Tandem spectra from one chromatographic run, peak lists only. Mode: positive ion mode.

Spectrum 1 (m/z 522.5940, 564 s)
strong (>30%): 522.596
weak (<5%): 520.576

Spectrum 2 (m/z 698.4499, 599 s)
strong (>30%): 575.505 698.452
medium (5-30%): 135.116 183.039 239.239 263.237 313.273 335.263 573.488 574.498 576.505 577.518 597.483 599.502 600.500 601.513 603.533 695.465

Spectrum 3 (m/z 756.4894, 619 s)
strong (>30%): 184.073 756.494
medium (5-30%): 575.510
weak (<5%): 125.000 185.077 200.124 317.249 373.274 475.290 573.486 576.503 627.539 733.488

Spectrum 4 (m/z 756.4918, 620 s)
strong (>30%): 184.072 756.492
medium (5-30%): 573.489 575.503 629.545 733.490 733.988
weak (<5%): 184.037 313.280 317.248 337.163 373.278 632.565 734.486

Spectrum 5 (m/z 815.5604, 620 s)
strong (>30%): 815.561
medium (5-30%): 184.073 337.103 629.551 631.567 673.620
weak (<5%): 175.133 184.046 185.078 447.287 563.386 575.498 632.572 633.578 674.622

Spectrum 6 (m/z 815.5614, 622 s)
strong (>30%): 815.560
medium (5-30%): 184.075 673.620
weak (<5%): 117.091 185.077 389.250 447.291 563.380 629.543 631.550 674.615 737.497 812.655 813.613

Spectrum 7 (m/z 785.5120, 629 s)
strong (>30%): 184.074 785.511
medium (5-30%): 659.601 660.613
weak (<5%): 109.102 185.077 200.125 599.511 600.507 601.518 603.528 649.412 762.510 763.020

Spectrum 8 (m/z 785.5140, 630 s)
strong (>30%): 184.073 785.513
medium (5-30%): 599.509 601.514 659.600 660.604
weak (<5%): 87.045 124.994 185.077 337.274 359.203 575.506 600.520 603.523 649.422 707.448 762.518 763.000

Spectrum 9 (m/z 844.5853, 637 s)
strong (>30%): 844.578
weak (<5%): 184.065 447.288 603.534

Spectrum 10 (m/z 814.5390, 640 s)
strong (>30%): 814.531
medium (5-30%): 184.072 792.031
weak (<5%): 87.044 117.092 229.136 341.197 591.372 649.422 673.630 686.615 766.498 812.054

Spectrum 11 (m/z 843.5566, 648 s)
strong (>30%): 843.557
weak (<5%): 87.046 200.119 417.233 476.310 533.334 649.420 650.412 707.453 765.498 824.536

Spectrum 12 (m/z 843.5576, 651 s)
strong (>30%): 843.555
medium (5-30%): 475.285 821.053
weak (<5%): 87.046 117.090 184.074 417.247 533.330 591.369 601.514 649.420

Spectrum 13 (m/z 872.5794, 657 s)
strong (>30%): 872.577
medium (5-30%): 533.325
weak (<5%): 87.048 115.073 200.121 417.248 475.284 591.376 592.359 649.411 707.461 765.492 870.102 870.609

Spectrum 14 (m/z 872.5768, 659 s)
strong (>30%): 872.575
weak (<5%): 87.046 99.084 258.166 261.170 359.205 417.247 475.286 533.335 591.374 649.412 707.458 708.455 765.505 849.561 850.588 870.103 870.596

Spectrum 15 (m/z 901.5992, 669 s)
strong (>30%): 901.598
weak (<5%): 87.043 99.083 200.120 359.208 417.250 475.280 591.379 649.416 650.418 707.455 765.500 823.530 878.603 879.094 881.573 899.121 899.625

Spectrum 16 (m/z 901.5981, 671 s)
strong (>30%): 901.599
weak (<5%): 157.121 200.119 203.123 417.245 475.289 533.329 591.371 649.417 650.416 707.456 765.509 879.098 881.589 899.564 899.623

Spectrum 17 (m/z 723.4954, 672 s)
strong (>30%): 148.998 595.476 597.482 599.506 601.526 721.477 723.490
medium (5-30%): 337.274 443.252 467.256 573.486 575.506 576.506 577.512 596.479 598.489 600.505 602.521

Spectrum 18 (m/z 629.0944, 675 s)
strong (>30%): 629.095
medium (5-30%): 626.300
weak (<5%): 389.255 563.373 621.423

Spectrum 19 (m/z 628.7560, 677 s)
strong (>30%): 628.755
medium (5-30%): 625.306 625.391 626.307

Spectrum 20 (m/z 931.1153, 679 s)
strong (>30%): 931.122
medium (5-30%): 649.418 707.451
weak (<5%): 87.045 99.080 203.126 206.141 359.210 417.244 475.284 533.326 534.337 591.374 765.495 823.542 881.579 928.645 929.135

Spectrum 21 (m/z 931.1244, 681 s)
strong (>30%): 931.118
weak (<5%): 87.045 117.093 186.120 200.120 417.241 475.292 533.328 591.372 649.416 707.464 765.493 823.525 824.549 908.127 928.134 928.639 929.143

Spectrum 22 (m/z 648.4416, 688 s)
strong (>30%): 648.440
medium (5-30%): 337.102
weak (<5%): 186.123 313.196 389.256 438.777 563.383 632.410

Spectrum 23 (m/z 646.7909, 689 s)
strong (>30%): 409.269 447.298 621.417 632.095

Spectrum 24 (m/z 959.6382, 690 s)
strong (>30%): 959.640
medium (5-30%): 957.162 957.673
weak (<5%): 87.044 117.089 233.170 316.199 417.242 475.289 533.331 591.381 649.407 707.458 765.492 766.507 823.550

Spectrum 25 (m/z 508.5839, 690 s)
strong (>30%): 508.582
weak (<5%): 507.333

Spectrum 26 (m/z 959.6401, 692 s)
strong (>30%): 959.640
weak (<5%): 87.045 157.121 200.122 258.159 417.251 447.289 475.282 533.323 591.370 621.420 649.421 765.501 823.540 824.538 881.586 957.152 957.664

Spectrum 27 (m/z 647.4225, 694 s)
strong (>30%): 647.420
medium (5-30%): 337.104 632.094

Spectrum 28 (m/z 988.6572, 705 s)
strong (>30%): 988.661
medium (5-30%): 533.330
weak (<5%): 986.678

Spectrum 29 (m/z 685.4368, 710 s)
strong (>30%): 685.436
weak (<5%): 685.255

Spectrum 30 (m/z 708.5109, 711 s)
strong (>30%): 495.270 551.329 552.334 607.394 608.394 663.456 664.456
medium (5-30%): 439.204 496.267 553.332 609.395 665.472 705.468
weak (<5%): 497.266 687.471

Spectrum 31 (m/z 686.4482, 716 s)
strong (>30%): 686.449
weak (<5%): 417.244 533.325

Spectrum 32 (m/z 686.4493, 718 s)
strong (>30%): 686.448
medium (5-30%): 559.531 670.778
weak (<5%): 452.292 452.787 481.303 510.321 560.519 591.370 649.417 651.425 671.101 671.449 671.796 683.438

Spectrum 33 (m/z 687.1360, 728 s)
strong (>30%): 687.136
medium (5-30%): 685.437
weak (<5%): 380.235 409.268 467.318 496.330

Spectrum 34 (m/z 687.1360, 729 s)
strong (>30%): 687.136
medium (5-30%): 685.439

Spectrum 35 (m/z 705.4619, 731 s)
strong (>30%): 705.465
medium (5-30%): 577.516 663.451 687.138 690.463

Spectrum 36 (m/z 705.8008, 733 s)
strong (>30%): 705.799
medium (5-30%): 690.460 690.790
weak (<5%): 540.348 577.516

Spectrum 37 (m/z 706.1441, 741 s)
strong (>30%): 706.147
medium (5-30%): 447.288 467.305 525.850 690.469
weak (<5%): 577.525

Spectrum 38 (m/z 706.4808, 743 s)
strong (>30%): 706.482
medium (5-30%): 551.332 577.507
weak (<5%): 409.274 438.289

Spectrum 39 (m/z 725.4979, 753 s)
strong (>30%): 148.998 577.521 597.491 599.508 685.438 723.499
medium (5-30%): 533.333 575.511 597.418 598.501 600.502 686.445 709.479 722.500

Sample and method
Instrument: maXis
Study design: Global FoodOmics survey of metabolites in many fruits and vegetables, extracted with ethanol. Each run is a different food item, with no experimental treatment groups, plus blanks and a standard mix.
Run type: blank
Method: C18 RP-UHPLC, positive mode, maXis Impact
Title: GFOP - Food - Plate12 fruit vegetable
Tags: Global FoodOmics, food, fruit, vegetable, GFOP, metabolome
